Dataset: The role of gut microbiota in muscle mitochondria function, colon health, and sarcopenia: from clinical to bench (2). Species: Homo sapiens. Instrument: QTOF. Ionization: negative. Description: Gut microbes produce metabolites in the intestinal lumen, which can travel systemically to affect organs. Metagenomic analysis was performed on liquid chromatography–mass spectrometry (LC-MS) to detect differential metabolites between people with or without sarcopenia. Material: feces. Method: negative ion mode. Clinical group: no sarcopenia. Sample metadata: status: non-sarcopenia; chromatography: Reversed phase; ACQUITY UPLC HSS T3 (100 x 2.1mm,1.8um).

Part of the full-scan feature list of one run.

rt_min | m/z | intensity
0.77 | 217.003 | 5.0e3
0.77 | 299.003 | 3.5e3
0.78 | 194.997 | 1.5e4
0.78 | 141.017 | 8.6e3
0.78 | 59.015 | 7.2e3
0.78 | 156.991 | 5.0e3
0.78 | 183.125 | 4.1e3
0.78 | 88.041 | 3.1e3
0.78 | 131.083 | 2.5e3
0.79 | 231.099 | 1.1e4
0.79 | 171.077 | 3.3e3
0.79 | 227.114 | 3.0e3
0.80 | 290.088 | 6.5e3
0.80 | 130.088 | 5.6e3
0.81 | 169.062 | 5.4e3
0.81 | 114.056 | 4.4e3
0.81 | 159.078 | 2.8e3
0.81 | 202.073 | 3.5e5
0.81 | 95.062 | 1.3e4
0.81 | 423.161 | 6.6e3
0.81 | 84.046 | 2.9e3
0.81 | 121.041 | 2.8e3
0.82 | 139.051 | 5.4e4
0.82 | 160.062 | 7.5e3
0.82 | 405.151 | 4.5e3
0.82 | 244.094 | 4.2e3
0.82 | 156.067 | 2.4e3
0.83 | 172.062 | 1.3e4
0.83 | 116.072 | 7.8e3
0.83 | 187.108 | 2.6e3
0.83 | 158.046 | 2.4e3
0.84 | 174.041 | 7.1e3
0.84 | 260.078 | 6.1e3
0.84 | 356.146 | 3.9e3
0.84 | 200.056 | 3.0e3
0.84 | 217.119 | 2.6e3
0.84 | 176.056 | 2.0e3
0.85 | 184.073 | 4.7e4
0.85 | 140.083 | 2.5e4
0.85 | 128.072 | 1.4e4
0.85 | 204.087 | 5.5e3
0.85 | 128.036 | 4.5e3
0.85 | 299.135 | 3.8e3
0.85 | 214.083 | 3.4e3
0.85 | 245.114 | 3.0e3
0.85 | 177.040 | 2.9e3
0.85 | 118.051 | 2.5e3
0.85 | 130.051 | 2.4e3
0.85 | 289.140 | 2.3e3
0.85 | 387.151 | 2.2e3
0.86 | 277.050 | 6.4e3
0.86 | 225.007 | 3.5e3
0.86 | 188.056 | 2.6e3
0.86 | 272.079 | 2.5e3
0.86 | 213.007 | 2.4e3
0.86 | 243.018 | 2.4e3
0.86 | 290.136 | 2.4e3
0.86 | 227.023 | 2.0e3
0.86 | 349.071 | 4.3e3
0.86 | 80.966 | 3.2e3
0.86 | 228.099 | 3.0e3
0.86 | 203.014 | 2.7e3
0.87 | 247.040 | 4.0e3
0.89 | 201.025 | 1.1e4
0.89 | 217.003 | 5.3e3
0.89 | 346.011 | 3.0e3
0.89 | 343.037 | 2.8e3
0.92 | 89.025 | 3.6e3
0.96 | 78.960 | 1.8e4
1.00 | 139.051 | 2.5e4
1.00 | 95.062 | 8.0e3
1.01 | 152.083 | 4.3e3
1.01 | 217.003 | 4.2e3
1.01 | 980.013 | 2.6e3
1.02 | 249.978 | 3.3e3
1.03 | 189.957 | 2.8e3
1.10 | 160.842 | 3.9e3
1.10 | 141.868 | 2.0e3
1.11 | 299.136 | 4.2e3
1.12 | 96.960 | 5.5e4
1.12 | 228.099 | 5.0e3
1.12 | 217.119 | 4.3e3
1.12 | 356.146 | 4.0e3
1.12 | 135.031 | 3.6e3
1.12 | 61.989 | 3.2e3
1.12 | 204.087 | 2.5e3
1.12 | 443.151 | 2.2e3
1.12 | 289.140 | 2.1e3
1.13 | 143.046 | 6.9e3
1.13 | 180.067 | 3.4e3
1.13 | 188.056 | 3.2e3
1.13 | 245.114 | 2.5e3
1.14 | 151.026 | 2.0e4
1.14 | 113.036 | 3.0e3
1.15 | 290.135 | 5.3e3
1.15 | 306.058 | 2.7e3
1.15 | 243.062 | 2.5e3
1.16 | 200.056 | 2.4e3
1.18 | 168.047 | 2.0e3
1.20 | 175.025 | 1.9e4
1.20 | 157.014 | 8.0e3
1.20 | 142.051 | 6.6e3
1.20 | 87.045 | 2.0e3
1.21 | 130.088 | 1.5e4
1.21 | 174.077 | 5.0e3
1.24 | 102.028 | 3.3e3
1.24 | 241.083 | 3.0e3
1.24 | 283.882 | 2.6e3
1.25 | 121.045 | 4.6e4
1.25 | 77.055 | 7.8e3
1.25 | 245.909 | 3.2e3
1.25 | 281.885 | 2.3e3
1.26 | 94.030 | 2.9e3
1.26 | 117.020 | 3.4e3
1.30 | 267.073 | 1.5e4
1.33 | 282.084 | 2.2e3
1.39 | 210.088 | 2.0e3
1.45 | 251.078 | 4.5e3
1.50 | 180.053 | 3.5e3
1.50 | 196.048 | 3.2e3
1.51 | 266.089 | 2.6e3
1.61 | 181.037 | 2.3e3
1.66 | 141.868 | 3.5e3
1.71 | 188.093 | 2.5e3
1.74 | 131.035 | 2.7e4
1.74 | 87.046 | 1.5e4
1.74 | 255.899 | 3.3e3
1.74 | 291.876 | 3.2e3
1.74 | 293.873 | 2.9e3
1.75 | 257.897 | 2.0e3
1.79 | 304.151 | 7.5e3
1.82 | 164.072 | 2.4e4
1.87 | 165.042 | 3.9e3
1.89 | 241.083 | 6.0e3
1.89 | 277.060 | 3.0e3
1.96 | 283.039 | 5.7e3
2.04 | 158.082 | 3.5e3
2.04 | 311.172 | 1.2e4
2.07 | 218.103 | 3.5e3
2.09 | 143.865 | 2.4e3
2.19 | 229.155 | 4.2e3
2.23 | 318.166 | 2.4e3
2.25 | 490.251 | 2.9e3
2.28 | 160.041 | 2.0e4
2.28 | 472.158 | 3.4e3
2.28 | 178.051 | 3.1e3
2.29 | 206.046 | 1.1e4
2.29 | 403.219 | 2.9e3
2.29 | 162.056 | 2.0e3
2.33 | 184.062 | 2.1e3
2.34 | 195.053 | 5.5e3
2.37 | 208.114 | 4.6e3
2.42 | 145.051 | 2.4e4
2.42 | 101.061 | 4.4e3
2.42 | 83.051 | 3.6e3
2.42 | 269.915 | 2.0e3
2.43 | 131.071 | 5.1e3
2.44 | 198.033 | 3.0e3
2.53 | 307.889 | 2.0e3
2.53 | 145.051 | 3.4e4
2.53 | 101.061 | 1.1e4
2.53 | 269.915 | 2.4e3
2.53 | 305.892 | 2.2e3
2.54 | 351.145 | 2.0e3
2.55 | 144.045 | 3.1e3
2.67 | 325.188 | 2.0e4
2.70 | 157.087 | 3.5e3
2.75 | 178.055 | 5.6e5
2.75 | 79.958 | 1.3e4
2.75 | 379.097 | 2.1e3
2.96 | 206.046 | 1.2e4
2.96 | 162.056 | 2.9e3
3.01 | 243.171 | 2.2e3
3.04 | 183.083 | 7.4e4
3.04 | 139.092 | 5.7e3
3.04 | 343.923 | 3.0e3
3.07 | 363.119 | 3.2e3
3.08 | 229.098 | 9.0e3
3.09 | 87.046 | 6.1e4
3.09 | 159.066 | 4.4e3
3.14 | 362.145 | 2.1e3
3.17 | 229.098 | 2.4e3
3.24 | 241.108 | 2.1e3
3.25 | 285.171 | 9.6e4
3.25 | 321.147 | 1.4e4
3.25 | 348.166 | 1.0e4
3.25 | 61.989 | 6.9e3
3.25 | 446.012 | 6.7e3
3.26 | 333.134 | 3.3e3
3.26 | 410.034 | 2.9e3
3.27 | 305.069 | 2.7e3
3.28 | 243.081 | 2.1e3
3.29 | 381.191 | 4.3e3
3.37 | 377.135 | 9.3e3
3.37 | 746.301 | 3.8e3
3.37 | 257.129 | 2.1e3
3.38 | 345.107 | 2.1e3
3.40 | 299.149 | 4.5e3
3.40 | 362.145 | 2.7e3
3.45 | 331.118 | 2.4e3
3.51 | 544.243 | 6.7e3
3.52 | 232.059 | 3.3e3
3.52 | 243.124 | 1.9e4
3.52 | 160.842 | 5.7e3
3.52 | 659.270 | 5.5e3
3.53 | 190.051 | 1.1e5
3.53 | 146.062 | 4.8e4
3.53 | 487.116 | 3.2e4
3.53 | 460.097 | 7.6e3
3.53 | 144.045 | 5.8e3
3.53 | 131.038 | 3.5e3
3.53 | 350.892 | 2.4e3
3.53 | 352.889 | 2.0e3
3.54 | 445.266 | 3.5e3
3.61 | 633.236 | 3.2e3
3.63 | 145.087 | 2.5e3
3.64 | 457.105 | 3.1e3
3.67 | 321.145 | 4.6e3
3.70 | 227.129 | 3.5e3
3.71 | 241.108 | 7.0e3
3.77 | 311.149 | 6.2e3
3.77 | 173.082 | 6.1e3
3.79 | 347.149 | 2.9e3
3.81 | 221.843 | 3.3e3
3.85 | 469.139 | 2.2e3
3.87 | 525.233 | 1.5e4
3.87 | 209.082 | 2.7e3
3.90 | 615.280 | 8.9e3
3.91 | 217.108 | 4.8e3
3.94 | 165.056 | 1.2e4
3.95 | 309.134 | 2.7e3
3.96 | 469.106 | 9.3e4
3.96 | 442.087 | 2.4e4
3.96 | 466.131 | 1.8e4
3.96 | 368.052 | 1.4e4
3.96 | 61.989 | 1.0e4
3.96 | 504.077 | 7.9e3
4.00 | 112.082 | 5.8e3
4.01 | 98.067 | 8.1e4
4.01 | 156.072 | 5.1e4
4.01 | 305.150 | 2.0e3
4.01 | 97.060 | 2.5e3
4.02 | 300.123 | 2.6e3
4.02 | 347.149 | 2.0e3
4.03 | 392.098 | 5.9e3
4.03 | 329.102 | 5.5e3
4.07 | 220.061 | 1.0e4
4.08 | 204.067 | 7.1e4
4.08 | 438.100 | 1.1e4
4.08 | 158.061 | 6.7e3
4.08 | 144.045 | 5.2e3
4.08 | 394.110 | 3.4e3
4.08 | 136.013 | 2.8e3
4.08 | 328.931 | 2.6e3
4.08 | 128.051 | 2.3e3
4.10 | 592.202 | 2.9e3
4.12 | 101.061 | 1.4e5
4.14 | 335.161 | 2.1e3
4.17 | 367.212 | 2.0e4
4.17 | 430.207 | 4.0e3
4.17 | 403.188 | 3.1e3
4.20 | 325.071 | 2.0e3
4.21 | 281.082 | 3.0e3
4.27 | 101.061 | 1.2e5
4.28 | 315.123 | 1.1e4
4.28 | 310.129 | 2.1e3
4.28 | 165.041 | 2.0e3
4.30 | 373.092 | 6.5e3
4.30 | 453.144 | 6.5e3
4.30 | 371.076 | 3.1e3
4.31 | 327.087 | 2.0e3
4.33 | 165.072 | 1.8e4
4.33 | 121.082 | 1.4e4
4.33 | 243.124 | 6.5e3
4.33 | 243.030 | 2.2e3
4.35 | 197.808 | 9.0e3
4.35 | 246.075 | 2.4e3
4.38 | 335.161 | 2.3e3
4.40 | 174.997 | 4.3e3
4.40 | 157.087 | 2.1e3
4.41 | 235.000 | 2.1e4
4.41 | 278.990 | 1.8e4
4.41 | 245.139 | 2.3e3
4.42 | 187.098 | 2.1e4
4.42 | 351.217 | 3.7e3
4.44 | 481.126 | 1.3e4
4.46 | 322.130 | 3.4e3
4.47 | 195.811 | 7.7e3
4.47 | 199.805 | 4.2e3
4.48 | 381.191 | 5.4e3
4.49 | 235.139 | 5.0e3
4.53 | 241.014 | 6.7e3
4.53 | 487.236 | 4.9e3
4.53 | 213.019 | 2.5e3
4.54 | 243.030 | 1.3e4
4.55 | 162.839 | 4.9e3
4.55 | 255.822 | 3.9e3
4.56 | 221.843 | 3.6e3
4.57 | 219.846 | 5.6e3
4.58 | 159.102 | 4.6e3
4.58 | 257.819 | 4.4e3
4.60 | 453.144 | 4.6e4
4.61 | 317.150 | 3.0e4
4.61 | 91.056 | 1.9e4
4.61 | 380.145 | 3.1e3
4.61 | 179.071 | 2.5e3
4.63 | 245.140 | 1.8e5
4.63 | 171.103 | 1.3e4
4.63 | 334.027 | 6.6e3
4.63 | 308.135 | 4.8e3
4.63 | 370.004 | 4.8e3
4.63 | 267.121 | 2.8e3
4.64 | 445.189 | 3.4e3
4.66 | 516.139 | 5.4e3
4.68 | 257.129 | 2.7e3
4.69 | 389.123 | 2.4e3
4.69 | 297.097 | 4.9e3
4.72 | 283.118 | 1.2e4
4.73 | 243.124 | 7.9e3
4.73 | 625.278 | 2.9e3
4.74 | 589.303 | 1.6e5
4.74 | 652.297 | 1.6e4
4.74 | 317.150 | 2.5e4
4.74 | 380.146 | 8.2e3
4.74 | 61.989 | 6.3e3
4.74 | 687.269 | 4.8e3
4.74 | 907.458 | 3.1e3
4.75 | 484.207 | 2.8e3
4.76 | 199.098 | 2.1e3
4.80 | 453.144 | 3.9e4
4.80 | 516.139 | 1.2e4
4.84 | 419.183 | 6.1e3
4.84 | 407.279 | 4.5e3
4.84 | 265.073 | 2.6e3
4.85 | 387.184 | 2.9e3
4.86 | 376.103 | 2.7e3
4.89 | 451.128 | 2.0e4
4.89 | 465.107 | 2.5e3
4.91 | 485.220 | 7.4e3
4.93 | 551.141 | 2.5e3
4.94 | 437.150 | 3.5e5
4.94 | 500.145 | 5.0e4
4.94 | 875.306 | 4.1e4
4.94 | 535.116 | 4.4e3
4.94 | 173.049 | 3.9e3
4.94 | 522.126 | 2.8e3
4.95 | 790.212 | 7.4e3
4.96 | 352.058 | 2.2e5
4.96 | 215.009 | 5.0e3
4.96 | 514.894 | 3.4e3
4.96 | 512.898 | 3.0e3
4.97 | 415.052 | 7.6e3
4.97 | 320.085 | 2.1e3
4.98 | 407.139 | 5.1e3
4.99 | 451.129 | 6.2e4
4.99 | 473.110 | 2.5e3
4.99 | 413.199 | 3.1e3
5.01 | 227.035 | 5.9e4
5.01 | 387.876 | 5.8e3
5.02 | 486.067 | 4.4e4
5.02 | 226.027 | 3.0e3
5.02 | 272.020 | 2.1e3
5.03 | 435.133 | 3.8e3
5.04 | 160.842 | 5.7e3
5.04 | 162.839 | 4.9e3
5.04 | 407.279 | 2.2e3
5.12 | 488.100 | 2.7e4
5.12 | 461.081 | 6.0e3
5.12 | 425.104 | 2.8e3
5.13 | 487.236 | 3.8e4
5.13 | 407.279 | 2.0e3
5.15 | 305.081 | 2.8e4
5.16 | 255.822 | 4.5e3
5.17 | 219.845 | 5.8e3
5.18 | 257.819 | 4.7e3
5.18 | 221.843 | 3.5e3
5.19 | 115.077 | 1.1e4
5.20 | 171.103 | 2.2e3
5.22 | 385.168 | 6.7e3
5.23 | 405.263 | 3.2e3
5.24 | 435.133 | 2.9e3
5.25 | 217.003 | 2.6e3
5.27 | 470.274 | 2.9e3
5.28 | 407.280 | 4.2e4
5.28 | 443.256 | 1.0e4
5.28 | 437.148 | 4.3e3
5.28 | 199.805 | 4.8e3
5.28 | 61.989 | 3.8e3
5.30 | 458.090 | 1.6e4
5.31 | 115.077 | 6.6e3
5.31 | 127.077 | 2.9e3
5.31 | 431.071 | 2.6e3
5.32 | 393.194 | 6.6e3
5.33 | 231.063 | 2.9e3
5.34 | 397.096 | 2.6e3
5.35 | 149.061 | 1.4e6
5.35 | 321.110 | 6.5e3
5.35 | 309.901 | 6.3e3
5.35 | 105.071 | 2.0e3
5.36 | 234.038 | 4.3e3
